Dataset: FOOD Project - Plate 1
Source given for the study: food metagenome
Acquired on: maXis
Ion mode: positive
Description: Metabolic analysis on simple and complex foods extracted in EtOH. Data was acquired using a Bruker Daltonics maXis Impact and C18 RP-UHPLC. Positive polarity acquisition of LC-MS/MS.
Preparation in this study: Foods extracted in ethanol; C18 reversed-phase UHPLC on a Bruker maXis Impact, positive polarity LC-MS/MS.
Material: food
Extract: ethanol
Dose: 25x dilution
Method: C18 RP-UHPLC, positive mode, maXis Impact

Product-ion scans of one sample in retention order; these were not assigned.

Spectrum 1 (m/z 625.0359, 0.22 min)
# Mass  RelativeIntensity
331.953  1
393.971  2
413.977  1
415.972  1
455.988  2
475.993  2
477.989  4
540.006  11
541.008  1
558.016  4
622.029  100
623.033  18

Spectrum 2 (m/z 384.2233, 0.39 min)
# Mass  RelativeIntensity
86.097  58
87.100  3
127.039  2
130.052  1
130.085  1
132.102  100
133.061  3
133.105  7
145.050  2
161.030  1
191.039  1
203.052  11
204.055  2
206.027  2

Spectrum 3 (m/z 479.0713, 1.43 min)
# Mass  RelativeIntensity
185.011  22
203.022  40
215.024  6
221.034  100
222.037  7
233.032  13
239.044  20
251.044  17
259.021  10
277.026  7
295.034  8
331.070  16
343.072  14
476.171  8

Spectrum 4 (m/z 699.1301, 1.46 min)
# Mass  RelativeIntensity
203.022  19
221.035  50
277.024  27
295.033  19
331.068  35
343.071  50
349.080  19
369.043  25
378.047  31
405.073  27
451.037  19
461.064  18
479.071  100
480.073  20

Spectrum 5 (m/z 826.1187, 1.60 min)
# Mass  RelativeIntensity
146.062  1
188.071  32
189.072  4
203.053  5
205.098  16
622.029  100
623.032  16
624.043  2
644.014  3

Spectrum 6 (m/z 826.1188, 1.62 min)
# Mass  RelativeIntensity
146.060  2
159.091  1
188.071  32
189.075  4
203.052  6
205.097  20
206.102  3
622.029  100
623.031  15
624.026  2
644.011  2

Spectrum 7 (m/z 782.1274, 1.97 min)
# Mass  RelativeIntensity
127.038  1
144.081  100
145.084  12
161.108  28
162.111  3
277.036  2
622.029  21
623.031  4

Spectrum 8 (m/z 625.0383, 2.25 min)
# Mass  RelativeIntensity
393.970  2
413.977  1
415.972  1
455.988  2
475.994  2
477.990  4
540.006  10
541.007  1
558.016  3
622.029  100
623.032  17

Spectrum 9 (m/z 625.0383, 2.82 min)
# Mass  RelativeIntensity
393.970  2
413.977  1
415.972  1
455.986  2
475.994  2
477.989  4
540.006  11
541.008  1
558.016  4
622.029  100
623.031  18

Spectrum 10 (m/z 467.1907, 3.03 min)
# Mass  RelativeIntensity
137.023  35
149.023  6
153.019  9
247.060  4
259.058  11
271.056  4
287.052  10
305.065  11
305.159  4
309.044  4
333.149  6
449.178  4
465.194  39
467.193  100

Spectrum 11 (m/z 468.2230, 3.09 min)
# Mass  RelativeIntensity
137.023  100
138.027  5
149.059  11
167.069  9
175.077  6
177.053  5
179.034  6
180.080  5
191.071  6
192.078  5
209.082  7
287.054  16
305.066  16
329.141  6

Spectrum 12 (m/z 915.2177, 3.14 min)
# Mass  RelativeIntensity
287.055  100
288.058  17
289.060  3
449.108  64
450.111  17
451.114  3

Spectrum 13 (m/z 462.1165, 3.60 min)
# Mass  RelativeIntensity
286.047  2
287.055  41
288.059  8
300.011  2
300.063  100
301.068  11
313.072  40
314.075  6
315.081  2
415.200  2

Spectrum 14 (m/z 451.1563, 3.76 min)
# Mass  RelativeIntensity
153.017  10
167.072  5
175.074  5
181.088  6
189.091  5
191.034  6
193.083  13
211.098  19
243.064  11
287.055  100
288.058  15
289.068  10
333.078  5
451.158  26

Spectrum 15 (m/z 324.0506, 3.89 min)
# Mass  RelativeIntensity
98.977  4
153.021  4
161.012  4
175.026  6
177.007  5
189.012  5
201.002  4
219.018  4
229.050  5
237.025  5
303.050  100
304.054  7

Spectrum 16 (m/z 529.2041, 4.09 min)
# Mass  RelativeIntensity
121.067  10
131.051  9
133.065  14
137.059  100
138.064  17
151.077  11
163.077  57
164.081  10
287.054  17
313.074  26
325.122  10
327.153  16
527.249  14
529.210  14

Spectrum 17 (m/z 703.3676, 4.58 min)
# Mass  RelativeIntensity
541.317  10
542.314  5
644.002  4
700.397  5
703.365  100

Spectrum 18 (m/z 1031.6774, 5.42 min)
# Mass  RelativeIntensity
525.324  17
526.325  7
527.244  3
527.335  100
528.286  3
528.338  27
529.349  3
545.363  2
568.362  2
1031.674  4

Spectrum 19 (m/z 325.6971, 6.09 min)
# Mass  RelativeIntensity
95.087  27
119.085  30
121.101  37
147.116  33
161.134  24
187.149  52
189.165  24
201.163  26
224.152  59
227.156  29
233.156  98
242.162  97
251.167  100
264.156  26

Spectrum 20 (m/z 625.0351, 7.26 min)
# Mass  RelativeIntensity
393.971  2
413.976  1
415.972  2
455.987  2
475.992  2
477.989  4
540.006  11
541.009  1
558.015  4
622.029  100
623.032  17

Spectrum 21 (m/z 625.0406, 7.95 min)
# Mass  RelativeIntensity
331.953  1
393.969  2
413.977  1
415.972  1
455.987  2
475.993  2
477.988  4
540.005  10
541.009  1
558.016  4
622.029  100
623.032  18

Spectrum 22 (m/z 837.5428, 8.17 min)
# Mass  RelativeIntensity
95.085  3
239.237  6
265.251  3
313.273  5
339.287  3
575.508  8
576.508  3
577.521  100
578.522  45
579.531  11
782.570  4
783.570  3

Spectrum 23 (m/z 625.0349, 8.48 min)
# Mass  RelativeIntensity
393.970  2
413.975  1
415.974  2
455.988  2
475.993  2
477.989  4
540.006  10
541.009  1
558.017  4
622.029  100
623.032  17

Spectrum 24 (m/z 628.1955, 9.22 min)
# Mass  RelativeIntensity
223.063  56
224.067  16
225.045  19
281.049  13
285.010  35
299.061  45
300.063  15
355.070  100
356.070  39
357.068  28
359.029  27
371.100  22
372.101  11
373.083  12

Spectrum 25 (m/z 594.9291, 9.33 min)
# Mass  RelativeIntensity
117.091  27
309.330  26
310.311  100
333.189  32
377.213  27

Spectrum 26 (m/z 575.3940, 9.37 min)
# Mass  RelativeIntensity
83.088  4
333.194  8
377.215  4
575.398  100

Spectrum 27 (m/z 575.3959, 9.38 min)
# Mass  RelativeIntensity
95.086  5
572.028  4
575.398  100

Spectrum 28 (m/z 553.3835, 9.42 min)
# Mass  RelativeIntensity
80.951  7
333.184  5
550.580  5
550.629  25
551.625  5
553.382  100

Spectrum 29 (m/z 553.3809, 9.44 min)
# Mass  RelativeIntensity
184.887  6
377.213  7
550.631  24
551.638  12
553.384  100

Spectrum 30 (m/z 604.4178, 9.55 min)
# Mass  RelativeIntensity
97.101  4
144.076  4
289.168  5
333.185  5
377.209  4
604.419  100
